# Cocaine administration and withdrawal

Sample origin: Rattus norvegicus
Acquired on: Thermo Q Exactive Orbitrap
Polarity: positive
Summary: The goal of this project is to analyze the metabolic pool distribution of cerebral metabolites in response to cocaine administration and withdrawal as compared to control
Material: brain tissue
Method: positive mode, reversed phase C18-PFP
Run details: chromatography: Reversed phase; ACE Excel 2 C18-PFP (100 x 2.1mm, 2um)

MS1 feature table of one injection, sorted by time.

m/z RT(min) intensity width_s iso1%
890.4 4.17 4.0e4 3 -
985.8 4.17 3.4e4 4 -
928.1 4.17 2.9e4 3 -
845.1 4.17 2.8e4 3 -
882.0 4.18 9.0e4 4 70
813.4 4.18 7.6e4 3 -
887.5 4.18 7.3e4 3 80
824.5 4.18 6.8e4 4 -
827.0 4.18 5.7e4 3 55
883.4 4.18 4.9e4 5 -
208.4 4.18 4.6e4 7 -
789.8 4.18 4.2e4 4 -
823.7 4.18 4.2e4 5 -
898.0 4.18 3.3e4 3 -
900.8 4.18 3.2e4 5 -
918.6 4.18 3.1e4 2 -
830.1 4.18 2.9e4 3 71
860.6 4.19 4.4e4 3 75
95.3 4.19 8.3e4 8 -
953.8 4.19 7.5e4 3 -
294.3 4.19 6.8e4 2 -
287.2 4.19 4.3e4 3 -
969.7 4.19 4.2e4 3 -
902.0 4.19 3.9e4 4 -
711.8 4.19 2.9e4 2 -
940.0 4.20 1.1e5 3 63
709.5 4.20 9.3e4 3 -
286.2 4.20 7.7e4 3 -
951.5 4.20 7.0e4 2 -
710.3 4.20 6.9e4 2 28
949.9 4.20 6.1e4 4 -
947.4 4.20 5.6e4 5 72
934.9 4.20 5.4e4 2 -
480.7 4.20 5.2e4 2 30
330.0 4.20 5.2e4 4 -
462.1 4.20 4.9e4 3 -
793.3 4.20 4.8e4 3 -
467.7 4.20 4.3e4 3 -
474.5 4.20 4.1e4 2 30
715.2 4.20 3.2e4 3 -
953.0 4.21 7.6e4 3 -
999.8 4.21 7.1e4 2 -
947.0 4.21 5.3e4 9 -
488.1 4.22 5.9e4 3 -
86.5 4.22 3.8e4 4 -
992.4 4.22 3.3e4 4 -
391.2 4.22 2.8e4 6 -
999.3 4.22 1.2e5 3 -
494.3 4.22 1.0e5 3 50
482.4 4.22 6.3e4 3 -
489.1 4.22 5.6e4 2 49
732.1 4.22 5.1e4 2 -
502.9 4.25 8.3e4 3 -
753.6 4.25 7.9e4 2 31
510.1 4.25 7.5e4 2 -
497.2 4.25 6.8e4 2 -
491.4 4.25 5.7e4 2 27
867.2 4.25 3.8e4 3 48
891.1 4.25 7.6e4 2 -
912.2 4.25 4.2e4 3 77
503.5 4.25 4.0e4 4 39
506.2 4.27 8.5e4 2 -
518.0 4.27 4.4e4 3 -
924.4 4.27 4.0e4 4 -
971.7 4.27 3.8e4 4 -
892.6 4.27 3.1e4 2 -
524.8 4.28 7.7e4 3 40
517.3 4.28 5.7e4 2 -
511.6 4.28 4.7e4 4 -
518.8 4.28 4.5e4 3 -
966.1 4.28 4.0e4 3 -
506.0 4.28 3.5e4 3 -
979.8 4.28 3.0e4 4 59
977.2 4.28 6.8e4 2 56
307.2 4.28 6.3e4 2 26
324.0 4.28 5.8e4 2 27
972.0 4.28 5.4e4 3 -
966.6 4.28 4.4e4 5 79
992.2 4.28 3.9e4 3 64
329.3 4.28 3.9e4 7 -
178.1 4.28 3.2e4 4 -
179.2 4.28 2.8e4 18 -
539.5 4.29 7.9e4 2 -
526.5 4.29 5.8e4 3 -
856.7 4.29 5.4e4 3 -
910.1 4.29 5.2e4 2 -
861.3 4.29 4.2e4 2 -
797.6 4.29 3.9e4 3 50
533.3 4.29 3.2e4 2 -
855.9 4.29 2.8e4 3 -
520.8 4.30 6.0e4 3 -
858.7 4.30 5.3e4 4 -
775.4 4.30 4.6e4 5 -
851.5 4.30 5.3e4 2 -
758.2 4.30 5.1e4 3 -
554.7 4.30 3.3e4 4 -
541.0 4.31 9.1e4 2 28
547.9 4.31 5.7e4 2 29
997.7 4.31 5.1e4 5 -
885.5 4.31 4.9e4 4 -
